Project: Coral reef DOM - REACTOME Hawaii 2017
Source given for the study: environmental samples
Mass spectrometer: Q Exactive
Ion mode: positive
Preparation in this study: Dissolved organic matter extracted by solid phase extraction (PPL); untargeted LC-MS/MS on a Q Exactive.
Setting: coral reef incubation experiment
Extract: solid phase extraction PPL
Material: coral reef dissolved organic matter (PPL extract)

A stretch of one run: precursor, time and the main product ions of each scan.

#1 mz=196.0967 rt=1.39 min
105.033, 2
133.028, 11
133.064, 1
151.039, 62
151.074, 3
178.086, 100
196.097, 18

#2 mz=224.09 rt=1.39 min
84.081, 5
102.091, 4
151.075, 1
155.975, 2
161.023, 2
179.034, 100
188.107, 2
206.081, 66
206.117, 2
224.092, 43

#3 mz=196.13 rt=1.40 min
105.033, 2
133.028, 13
151.039, 60
151.074, 3
178.086, 100

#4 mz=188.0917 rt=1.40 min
82.029, 5
84.045, 4
86.060, 16
96.044, 18
114.055, 44
126.055, 4
128.071, 100
146.081, 84
156.066, 43
188.092, 12

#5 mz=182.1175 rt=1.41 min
91.054, 5
119.049, 49
136.048, 2
137.049, 4
137.060, 18
164.107, 100
182.119, 4

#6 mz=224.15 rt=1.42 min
84.081, 5
102.091, 4
133.028, 2
151.076, 1
161.024, 2
179.034, 100
188.107, 1
195.029, 1
206.081, 69
224.146, 9

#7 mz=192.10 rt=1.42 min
91.054, 2
119.049, 58
119.994, 4
133.065, 2
146.060, 4
147.044, 21
147.958, 3
149.059, 7
165.055, 51
192.102, 100

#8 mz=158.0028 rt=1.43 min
78.997, 9
97.008, 41
98.060, 2
106.992, 48
125.003, 100
148.018, 1
158.003, 2

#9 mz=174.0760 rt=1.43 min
86.060, 9
88.076, 6
96.044, 15
100.039, 39
114.055, 15
128.071, 52
132.066, 100
142.050, 32
156.065, 16
174.076, 11

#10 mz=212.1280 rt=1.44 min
121.065, 16
135.044, 4
137.060, 6
149.060, 49
151.075, 4
167.034, 5
167.070, 30
180.102, 9
194.118, 100
212.128, 9

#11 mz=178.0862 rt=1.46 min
105.033, 5
133.028, 12
151.039, 100
178.086, 15

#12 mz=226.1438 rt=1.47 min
79.054, 2
91.054, 3
103.054, 3
105.070, 11
133.065, 20
151.075, 50
163.075, 19
181.086, 11
208.133, 100
226.144, 4

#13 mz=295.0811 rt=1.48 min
123.079, 9
137.095, 2
157.084, 9
160.988, 3
178.998, 11
197.115, 15
233.127, 2
259.107, 2
277.119, 8
295.082, 100

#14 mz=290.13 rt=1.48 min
117.091, 45
120.995, 22
138.055, 3
139.006, 100
157.017, 24
183.160, 32
184.164, 43
197.048, 35
215.059, 9
273.100, 31

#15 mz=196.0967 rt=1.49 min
105.033, 2
133.028, 14
151.039, 63
178.086, 100
196.097, 17

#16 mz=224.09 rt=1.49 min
84.081, 3
102.091, 2
161.023, 2
179.034, 100
195.029, 1
197.045, 1
206.081, 72
224.092, 39

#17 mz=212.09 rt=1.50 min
121.065, 16
135.044, 4
137.060, 8
149.060, 51
151.075, 4
167.034, 10
167.070, 37
180.102, 9
194.118, 100
212.093, 3

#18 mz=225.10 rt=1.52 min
84.081, 4
149.060, 3
151.075, 4
162.091, 8
179.034, 26
180.037, 100
194.118, 6
207.085, 84
207.116, 2
207.150, 8

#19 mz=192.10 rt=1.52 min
91.054, 2
119.049, 60
123.964, 2
133.065, 2
147.044, 16
147.957, 5
149.060, 11
164.107, 2
165.055, 52
192.102, 100

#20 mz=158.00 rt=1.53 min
78.997, 10
97.008, 44
98.060, 4
106.992, 51
125.003, 100
148.018, 1
158.003, 2

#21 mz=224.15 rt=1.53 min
84.081, 2
102.091, 2
133.028, 1
161.023, 2
179.034, 100
195.029, 1
197.044, 1
206.081, 66
224.146, 4

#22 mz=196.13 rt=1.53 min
105.033, 2
133.028, 11
151.039, 62
151.073, 2
178.086, 100

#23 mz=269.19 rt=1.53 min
105.070, 4
133.065, 8
151.075, 18
163.075, 5
165.092, 1
208.097, 6
208.133, 100
224.128, 2
251.139, 1
269.191, 3

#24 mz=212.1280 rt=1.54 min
121.065, 15
135.044, 3
137.060, 9
149.060, 48
151.075, 3
167.034, 11
167.070, 41
180.102, 9
194.118, 100
212.128, 14

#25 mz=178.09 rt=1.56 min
105.034, 4
119.049, 2
133.028, 10
151.039, 100
178.086, 17

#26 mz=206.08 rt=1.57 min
76.076, 2
128.070, 6
132.066, 2
133.028, 6
174.102, 2
179.034, 100
188.069, 1
188.143, 2
206.080, 29

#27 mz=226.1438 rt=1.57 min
91.054, 3
103.054, 4
105.070, 11
133.065, 20
151.075, 47
163.075, 18
181.086, 14
194.117, 2
208.133, 100
226.144, 5

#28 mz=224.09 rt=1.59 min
84.081, 2
102.091, 2
161.023, 1
179.034, 100
195.029, 2
197.044, 1
206.081, 53
224.092, 44

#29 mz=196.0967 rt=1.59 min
105.033, 2
119.049, 1
133.028, 10
151.039, 66
151.075, 5
165.054, 1
178.086, 100
196.097, 18

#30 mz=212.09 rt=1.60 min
109.065, 2
121.065, 16
137.060, 12
149.060, 51
151.075, 3
167.034, 18
167.070, 49
180.102, 3
194.118, 100
212.093, 6

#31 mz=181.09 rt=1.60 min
91.054, 1
93.070, 2
103.054, 7
105.070, 2
121.065, 2
135.044, 28
135.080, 2
136.047, 100
152.042, 2
163.075, 1

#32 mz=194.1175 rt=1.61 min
91.054, 2
107.049, 4
121.065, 24
135.044, 28
149.060, 35
151.076, 4
163.039, 6
167.070, 6
176.107, 2
194.118, 100

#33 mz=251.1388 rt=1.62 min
117.091, 34
163.039, 13
163.075, 13
178.086, 21
179.033, 9
192.102, 43
206.081, 56
233.092, 7
233.129, 16
251.139, 100

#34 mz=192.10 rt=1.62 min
91.054, 2
119.049, 58
119.993, 3
133.065, 9
138.091, 2
147.044, 17
149.060, 11
165.055, 50
168.978, 2
192.102, 100

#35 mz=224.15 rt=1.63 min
84.081, 5
102.091, 4
161.023, 2
179.034, 100
195.029, 2
197.044, 1
206.081, 56
224.146, 9

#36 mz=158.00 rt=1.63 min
78.997, 10
97.008, 42
98.060, 2
106.992, 49
125.003, 100
130.008, 1
148.018, 2
158.003, 2

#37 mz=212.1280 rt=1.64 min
109.065, 3
121.065, 17
137.060, 17
149.060, 53
151.075, 3
167.034, 24
167.070, 61
180.102, 1
194.118, 100
212.128, 18

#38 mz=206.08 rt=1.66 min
76.076, 7
115.075, 4
116.053, 6
133.028, 4
174.972, 3
179.034, 100
188.129, 6
206.081, 39

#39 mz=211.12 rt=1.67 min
84.960, 1
119.049, 2
120.052, 8
147.045, 2
148.048, 8
165.055, 21
166.058, 83
179.081, 1
193.106, 100
211.117, 24

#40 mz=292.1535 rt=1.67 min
96.081, 4
192.101, 1
230.997, 1
246.150, 1
256.134, 2
274.144, 14
292.154, 100

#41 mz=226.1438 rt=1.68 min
103.054, 6
105.070, 11
133.065, 19
149.060, 5
151.075, 46
163.075, 20
181.086, 19
194.117, 9
208.133, 100
226.144, 5

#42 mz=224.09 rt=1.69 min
84.081, 4
102.091, 4
155.975, 1
161.023, 2
179.034, 100
195.029, 2
197.044, 2
206.081, 62
206.118, 2
224.092, 46

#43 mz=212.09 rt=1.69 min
109.065, 1
121.065, 16
137.060, 5
149.060, 52
151.075, 3
167.034, 33
167.070, 28
180.101, 1
194.118, 100
212.092, 9

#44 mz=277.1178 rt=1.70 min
83.926, 2
203.083, 1
213.103, 6
217.098, 3
231.114, 9
233.128, 1
259.108, 8
260.130, 1
262.094, 12
277.118, 100

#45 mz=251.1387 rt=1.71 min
117.091, 36
163.039, 9
163.075, 8
165.054, 8
178.086, 29
179.034, 16
192.102, 49
206.081, 81
233.129, 14
251.139, 100

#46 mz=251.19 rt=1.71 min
117.091, 33
163.039, 9
163.075, 5
165.055, 10
178.086, 28
179.034, 19
192.102, 65
205.134, 5
206.081, 100
233.128, 18

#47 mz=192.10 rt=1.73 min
91.054, 5
97.065, 2
119.049, 64
133.065, 9
147.044, 21
147.957, 3
149.060, 12
165.055, 55
174.091, 2
192.102, 100

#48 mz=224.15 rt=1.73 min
84.081, 6
102.091, 5
161.023, 2
179.034, 100
195.029, 2
197.045, 2
206.081, 54
206.118, 2
215.141, 1
224.146, 10

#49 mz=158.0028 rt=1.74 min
78.997, 9
97.008, 40
98.060, 1
106.992, 51
125.003, 100
130.008, 1
148.019, 1
158.003, 2

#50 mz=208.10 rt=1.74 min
79.054, 3
91.054, 5
105.070, 12
133.065, 11
151.075, 39
163.039, 100
163.075, 5
179.034, 2
181.050, 2
208.097, 43

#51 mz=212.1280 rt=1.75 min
107.049, 1
121.065, 16
149.060, 50
151.075, 3
167.034, 10
167.070, 15
194.118, 100
212.128, 6

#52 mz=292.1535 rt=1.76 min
96.081, 4
156.167, 1
183.103, 1
228.138, 2
246.149, 2
256.133, 1
274.112, 3
274.143, 22
277.744, 1
292.154, 100

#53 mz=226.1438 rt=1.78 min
105.070, 10
121.065, 3
133.065, 19
149.060, 8
151.075, 48
163.075, 17
181.086, 7
194.117, 19
208.133, 100
226.144, 5

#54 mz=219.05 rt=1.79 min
112.991, 21
131.002, 29
133.017, 12
147.033, 5
149.012, 16
171.033, 8
189.043, 82
191.059, 100
207.054, 20
209.070, 20

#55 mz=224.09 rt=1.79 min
84.081, 4
102.091, 3
161.024, 1
165.055, 1
179.034, 100
195.028, 2
206.081, 44
206.117, 2
224.092, 41

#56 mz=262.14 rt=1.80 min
90.046, 2
118.041, 2
170.963, 11
185.000, 1
198.958, 33
216.968, 100
230.058, 1
262.144, 25

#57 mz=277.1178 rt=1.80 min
119.085, 2
203.082, 11
217.098, 10
231.113, 9
232.061, 3
235.169, 3
259.108, 12
260.127, 3
262.094, 44
277.118, 100

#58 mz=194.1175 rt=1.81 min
91.054, 13
107.049, 4
121.065, 34
135.044, 28
149.060, 48
151.075, 4
163.039, 7
167.070, 9
176.107, 2
194.118, 100

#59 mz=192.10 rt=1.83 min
91.054, 2
119.049, 70
133.065, 3
147.044, 19
147.957, 2
149.059, 12
165.055, 64
168.978, 2
174.091, 3
192.102, 100

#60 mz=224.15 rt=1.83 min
84.081, 5
102.091, 5
161.023, 1
179.034, 100
195.029, 2
206.081, 32
206.118, 2
215.141, 1
224.146, 10

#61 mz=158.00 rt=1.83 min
78.997, 10
97.008, 43
106.992, 51
125.003, 100
130.008, 1
148.018, 1
158.003, 2

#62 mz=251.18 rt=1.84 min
117.091, 21
149.060, 8
165.034, 8
178.086, 22
179.034, 27
192.102, 52
194.117, 7
206.081, 100
224.092, 7
251.184, 15

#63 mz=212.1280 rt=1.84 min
91.054, 1
121.065, 15
149.060, 49
151.075, 4
163.076, 1
167.034, 3
167.071, 11
194.118, 100
212.128, 5

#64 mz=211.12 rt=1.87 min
119.049, 2
120.053, 6
147.044, 2
148.047, 6
149.060, 4
152.070, 2
165.055, 30
166.058, 100
193.106, 76
211.116, 26

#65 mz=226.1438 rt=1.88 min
105.070, 10
121.065, 7
133.065, 19
149.060, 20
151.075, 48
163.075, 16
181.086, 6
194.117, 49
208.133, 100
226.144, 5

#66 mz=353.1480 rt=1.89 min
131.002, 3
133.017, 5
173.048, 2
189.043, 11
191.059, 44
209.070, 9
219.054, 100
237.064, 13
307.142, 18
335.123, 4

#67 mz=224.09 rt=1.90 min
84.081, 4
102.091, 4
165.055, 2
179.034, 100
195.029, 2
197.043, 1
206.081, 23
206.117, 1
215.141, 1
224.092, 41

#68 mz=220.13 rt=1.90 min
112.991, 1
133.017, 2
134.021, 2
174.128, 2
190.046, 9
192.063, 16
202.122, 3
208.057, 1
210.073, 4
220.133, 100

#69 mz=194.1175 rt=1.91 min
91.054, 61
102.055, 7
107.049, 4
121.065, 35
135.044, 23
149.060, 46
151.075, 6
163.039, 8
167.070, 9
194.118, 100

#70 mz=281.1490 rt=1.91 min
122.072, 1
123.079, 4
195.065, 1
235.107, 1
245.129, 31
263.103, 2
263.139, 24
281.149, 100

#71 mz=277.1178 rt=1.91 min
199.087, 2
200.034, 2
203.082, 12
217.098, 18
231.113, 4
232.060, 5
245.092, 2
259.109, 12
262.095, 56
277.118, 100

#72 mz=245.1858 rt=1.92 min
83.086, 2
91.086, 1
100.112, 95
111.044, 3
117.139, 8
173.053, 2
209.165, 23
227.144, 2
227.175, 9
245.186, 100

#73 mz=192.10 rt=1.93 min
119.049, 69
123.964, 3
128.107, 13
131.926, 3
133.065, 2
147.044, 22
149.060, 17
165.055, 61
174.092, 5
192.101, 100

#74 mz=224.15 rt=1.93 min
84.081, 4
102.091, 3
165.054, 1
179.034, 100
195.029, 2
197.044, 1
206.081, 18
224.146, 9

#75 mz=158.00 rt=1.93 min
78.997, 10
97.008, 40
106.992, 51
125.002, 100
130.008, 1
148.019, 2
158.003, 2

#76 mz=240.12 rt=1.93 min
121.065, 15
149.060, 4
150.063, 3
151.075, 3
177.055, 28
194.118, 6
195.065, 17
195.121, 24
222.113, 100
240.119, 5

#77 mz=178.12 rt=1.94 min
88.022, 8
91.054, 19
119.049, 68
127.952, 2
133.065, 3
137.060, 9
137.987, 2
151.039, 17
161.079, 38
178.123, 100

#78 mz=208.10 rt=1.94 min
79.054, 2
91.054, 2
105.070, 9
131.049, 2
133.065, 8
151.075, 28
163.039, 100
163.075, 4
179.034, 2
208.097, 37

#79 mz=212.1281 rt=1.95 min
105.070, 3
121.065, 16
133.065, 5
149.060, 48
151.075, 15
163.075, 6
167.071, 10
181.086, 2
194.118, 100
212.128, 5

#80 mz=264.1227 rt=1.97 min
160.112, 2
218.118, 3
218.975, 2
220.134, 1
222.113, 2
228.102, 2
228.123, 1
246.111, 12
246.151, 1
264.123, 100

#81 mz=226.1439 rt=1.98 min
91.054, 3
105.070, 11
133.065, 20
149.060, 5
151.075, 49
163.075, 17
181.086, 5
194.118, 12
208.133, 100
226.144, 5

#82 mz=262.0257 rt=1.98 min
79.054, 1
108.057, 3
216.968, 100
262.026, 36

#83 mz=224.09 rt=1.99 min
84.081, 4
102.091, 3
179.034, 100
195.029, 3
197.044, 1
206.081, 10
224.092, 41

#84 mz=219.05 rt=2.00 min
112.991, 22
131.002, 32
133.017, 14
149.012, 16
151.028, 8
171.033, 10
189.043, 77
191.059, 100
207.054, 19
209.070, 28

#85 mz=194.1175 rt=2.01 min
91.054, 74
102.055, 9
105.070, 7
121.065, 14
133.065, 6
135.044, 29
149.060, 19
151.075, 18
163.039, 10
194.118, 100

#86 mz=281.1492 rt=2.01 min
120.080, 1
192.102, 2
221.127, 1
236.091, 1
245.128, 29
263.103, 2
263.139, 22
264.087, 1
264.121, 1
281.149, 100

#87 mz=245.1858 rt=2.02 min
83.086, 4
100.112, 97
101.060, 1
111.044, 1
117.139, 9
142.050, 1
209.165, 23
210.149, 5
227.176, 9
245.186, 100

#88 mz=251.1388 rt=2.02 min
117.091, 29
149.060, 9
165.055, 9
178.086, 44
179.034, 16
192.102, 94
194.118, 9
206.081, 85
233.128, 17
251.140, 100

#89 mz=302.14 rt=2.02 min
91.054, 2
105.070, 9
133.065, 8
151.075, 31
165.037, 2
167.053, 17
175.075, 1
194.117, 8
284.131, 100
302.140, 27

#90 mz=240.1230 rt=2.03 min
105.070, 2
121.065, 14
149.060, 2
151.075, 1
177.055, 28
179.070, 1
195.065, 16
195.121, 4
222.113, 100
240.122, 4

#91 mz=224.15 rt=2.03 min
84.081, 4
102.091, 3
179.034, 100
179.089, 3
195.029, 3
197.044, 1
206.081, 7
224.147, 10

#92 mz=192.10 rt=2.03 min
119.049, 65
133.065, 4
147.044, 16
147.957, 3
149.059, 5
165.055, 57
168.977, 3
174.092, 3
174.127, 3
192.102, 100

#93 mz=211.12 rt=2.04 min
81.070, 1
112.087, 3
120.053, 3
137.096, 1
147.044, 2
148.047, 7
149.059, 1
165.055, 27
166.058, 100
193.106, 45

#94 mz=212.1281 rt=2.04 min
105.070, 12
121.065, 12
133.065, 24
149.060, 36
151.075, 59
163.075, 27
167.071, 9
181.086, 11
194.118, 100
212.129, 4

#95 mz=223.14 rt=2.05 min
91.020, 3
107.086, 4
108.089, 5
116.071, 7
117.074, 4
133.028, 6
151.039, 31
165.058, 3
178.086, 100
196.097, 5

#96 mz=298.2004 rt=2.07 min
80.050, 5
83.086, 9
95.085, 4
126.055, 31
137.096, 5
168.102, 31
186.112, 67
280.120, 6
280.190, 51
298.201, 100

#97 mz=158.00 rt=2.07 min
78.997, 11
97.008, 41
106.992, 48
112.076, 2
125.003, 100
130.008, 1
148.018, 2
158.003, 2

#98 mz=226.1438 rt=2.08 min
79.054, 2
91.054, 3
105.070, 11
133.065, 26
151.075, 45
163.075, 18
165.091, 1
181.086, 4
208.133, 100
226.144, 5

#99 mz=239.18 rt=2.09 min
121.065, 7
149.060, 21
151.076, 3
167.070, 2
176.017, 17
176.107, 3
194.118, 100
221.074, 16
221.165, 4

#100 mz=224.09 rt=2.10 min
84.081, 4
102.091, 4
178.086, 1
179.034, 100
179.089, 5
195.029, 3
197.045, 1
206.081, 3
215.141, 1
224.093, 39

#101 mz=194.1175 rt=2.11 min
91.054, 6
105.070, 18
121.065, 13
133.065, 15
135.044, 31
149.060, 21
151.075, 53
163.039, 14
176.107, 9
194.118, 100

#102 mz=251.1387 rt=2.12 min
117.091, 23
163.039, 5
165.055, 13
178.086, 42
179.033, 14
192.102, 83
206.081, 66
233.092, 9
233.129, 14
251.140, 100

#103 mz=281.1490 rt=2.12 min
83.049, 1
136.076, 1
192.102, 4
235.110, 2
236.092, 2
245.128, 28
263.104, 6
263.139, 24
264.123, 2
281.150, 100

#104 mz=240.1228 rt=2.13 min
121.065, 16
149.060, 5
177.055, 28
194.119, 5
195.065, 17
195.121, 16
222.077, 4
222.113, 100
222.149, 5
240.120, 6

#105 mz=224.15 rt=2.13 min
84.081, 5
102.091, 4
152.042, 2
178.086, 2
179.034, 100
179.089, 8
195.029, 2
197.044, 1
206.081, 2
224.147, 11

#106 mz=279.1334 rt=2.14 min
107.049, 15
116.071, 22
136.076, 26
149.023, 19
156.066, 56
173.092, 53
219.056, 11
233.129, 6
261.123, 17
279.135, 100

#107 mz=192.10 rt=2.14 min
119.049, 59
133.065, 5
146.071, 21
147.044, 12
149.060, 5
150.091, 3
165.055, 42
165.967, 3
174.091, 6
192.101, 100

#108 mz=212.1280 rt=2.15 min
79.054, 3
91.054, 5
105.070, 19
121.065, 3
133.065, 40
149.060, 11
151.075, 100
163.075, 44
181.086, 17
194.118, 68

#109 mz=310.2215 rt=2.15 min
75.045, 2
84.081, 5
102.091, 33
120.102, 1
160.134, 1
218.175, 1
292.123, 2
292.211, 9
293.115, 1
310.224, 100

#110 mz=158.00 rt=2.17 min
78.997, 10
97.008, 42
106.992, 49
125.003, 100
130.008, 1
148.018, 2
158.003, 2

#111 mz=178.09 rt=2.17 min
88.022, 6
91.054, 6
105.033, 3
118.003, 1
119.049, 27
133.029, 13
133.065, 2
150.091, 2
151.039, 100
165.054, 2

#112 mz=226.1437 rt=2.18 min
79.054, 2
91.054, 3
105.070, 12
133.065, 31
151.075, 39
163.075, 19
165.091, 2
181.086, 4
208.133, 100
226.144, 4

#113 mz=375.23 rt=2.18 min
194.118, 3
221.095, 7
223.112, 4
239.106, 18
251.106, 7
312.159, 100
314.173, 3
329.148, 7
330.170, 40
357.218, 15

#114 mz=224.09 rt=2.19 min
84.081, 6
102.091, 5
151.039, 2
152.042, 4
178.086, 4
179.034, 100
179.089, 16
195.029, 2
206.081, 2
224.092, 41

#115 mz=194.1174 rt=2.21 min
91.054, 5
105.070, 11
121.065, 18
133.065, 10
135.044, 35
149.060, 24
151.075, 23
163.039, 22
176.107, 11
194.118, 100

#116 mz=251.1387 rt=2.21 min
117.091, 13
165.055, 13
178.086, 38
179.034, 10
192.102, 78
206.081, 57
219.113, 6
233.093, 6
233.129, 10
251.140, 100

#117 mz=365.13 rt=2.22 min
201.090, 10
242.083, 9
275.138, 9
301.111, 10
319.125, 13
329.107, 10
347.084, 10
347.124, 68
347.160, 8
365.134, 100

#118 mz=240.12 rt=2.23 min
121.065, 14
149.060, 4
151.075, 3
163.039, 3
177.055, 29
194.118, 3
195.065, 17
195.121, 13
222.113, 100
240.121, 5
